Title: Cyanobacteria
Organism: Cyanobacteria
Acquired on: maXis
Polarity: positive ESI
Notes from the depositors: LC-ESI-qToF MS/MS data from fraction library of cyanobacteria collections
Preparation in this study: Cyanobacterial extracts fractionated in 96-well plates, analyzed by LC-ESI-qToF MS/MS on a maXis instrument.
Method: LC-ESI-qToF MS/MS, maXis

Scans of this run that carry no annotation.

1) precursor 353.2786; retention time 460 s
+++ [>30%] | 310.2305, 324.2516, 351.2687
++ [10-30%] | 129.0576, 141.9784, 144.0946, 145.1022, 151.0920, 195.1200, 197.1325, 203.0419, 204.8782, 205.1859, 209.1479, 210.2258, 226.1492, 235.1904, 253.2402, 267.0886, 295.2650, 333.2391, 350.2643

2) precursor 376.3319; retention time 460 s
+++ [>30%] | 97.0648, 144.0855, 150.0905, 151.1360, 183.1030, 187.1405, 197.1045, 238.1049, 259.1337, 279.1562, 291.1921, 293.1601, 296.2577, 305.1648, 311.2457, 339.1861, 346.1903, 354.6844, 373.2599, 373.2907, 374.2651, 374.3028

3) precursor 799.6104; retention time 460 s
+++ [>30%] | 442.2915, 443.2650
++ [10-30%] | 444.2714
+ [<10%] | 221.1161, 285.1073, 338.2484, 345.2363, 362.2598, 376.3171, 378.2652, 379.2751, 379.3022, 380.2810, 389.2278, 397.2162, 409.1857, 410.2681, 415.2919, 445.2706, 446.2894, 450.1381, 462.3307

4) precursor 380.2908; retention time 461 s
+++ [>30%] | 378.2613
++ [10-30%] | 359.2187
+ [<10%] | 105.0732, 107.9696, 129.0689, 134.1008, 149.0997, 161.0871, 180.0881, 185.1311, 219.1199, 251.1856, 280.1451, 281.2522, 287.2352, 292.2732, 296.7924, 313.1976, 332.2656, 341.2052, 354.2394, 373.0369

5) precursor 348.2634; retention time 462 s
+++ [>30%] | 129.0644, 130.0771, 147.0821, 151.0944, 156.8936, 163.0280, 181.0777, 191.1452, 191.1727, 194.8670, 207.0090, 222.1265, 231.2087, 234.1050, 249.1802, 298.1518, 303.2044, 306.2167, 307.1375, 309.1179, 313.2574, 346.2509

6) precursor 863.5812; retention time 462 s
+++ [>30%] | 443.2652, 444.2662
++ [10-30%] | 442.2906
+ [<10%] | 158.9722, 160.1160, 189.1252, 218.1134, 246.1294, 266.0974, 288.2650, 348.2450, 405.2215, 429.5147, 444.1826, 445.2637, 446.2614, 513.2578, 526.3585, 529.3079, 541.3151, 860.1610, 861.6210

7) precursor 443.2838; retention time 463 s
+++ [>30%] | 144.0659, 157.1579, 159.1160, 163.1525, 185.1473, 197.1277, 201.1263, 207.2037, 235.1650, 269.1842, 293.2224, 295.1829, 331.2891, 362.2640, 378.2640, 423.3680, 425.3405, 427.3230, 427.3607, 440.3077, 441.2993, 441.3374

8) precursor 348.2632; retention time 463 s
+++ [>30%] | 92.0562, 95.0905, 134.1068, 151.0952, 175.1174, 177.1672, 179.1038, 187.1459, 197.1520, 203.1808, 215.1195, 231.1724, 267.1016, 289.1747, 291.1106, 295.1453, 301.2148, 307.2241, 307.2572, 318.2442, 346.1273, 346.2408

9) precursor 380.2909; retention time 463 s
+++ [>30%] | 378.2597
++ [10-30%] | 159.0424, 242.1642, 341.2113, 359.2135
+ [<10%] | 155.0219, 162.0561, 189.1679, 215.1429, 228.0989, 265.1858, 267.1970, 281.2521, 287.2419, 337.1912, 338.2106, 338.2703, 341.2419, 349.6988, 350.2387, 376.2460, 377.3139

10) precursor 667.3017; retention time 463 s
+++ [>30%] | 360.2506, 362.2667, 589.2406, 590.2463, 649.2628, 650.2690
++ [10-30%] | 185.0985, 326.2582, 328.2809, 329.2393, 361.2542, 363.2681, 503.2008, 515.2062, 516.2156, 561.2032, 580.2590, 617.2456, 618.2370, 651.2688, 664.4543, 665.4352

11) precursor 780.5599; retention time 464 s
+++ [>30%] | 443.2647, 444.2695
++ [10-30%] | 442.2875
+ [<10%] | 159.1127, 278.2095, 287.1239, 338.2150, 355.2777, 360.2515, 361.2515, 362.2657, 366.1760, 392.1745, 422.2772, 438.2916, 441.2950, 445.2653, 446.2848, 567.1959, 582.2932, 679.4538, 721.5228

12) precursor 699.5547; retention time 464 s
+++ [>30%] | 360.2495, 362.2647
++ [10-30%] | 361.2529, 363.2679
+ [<10%] | 359.2182, 364.2698
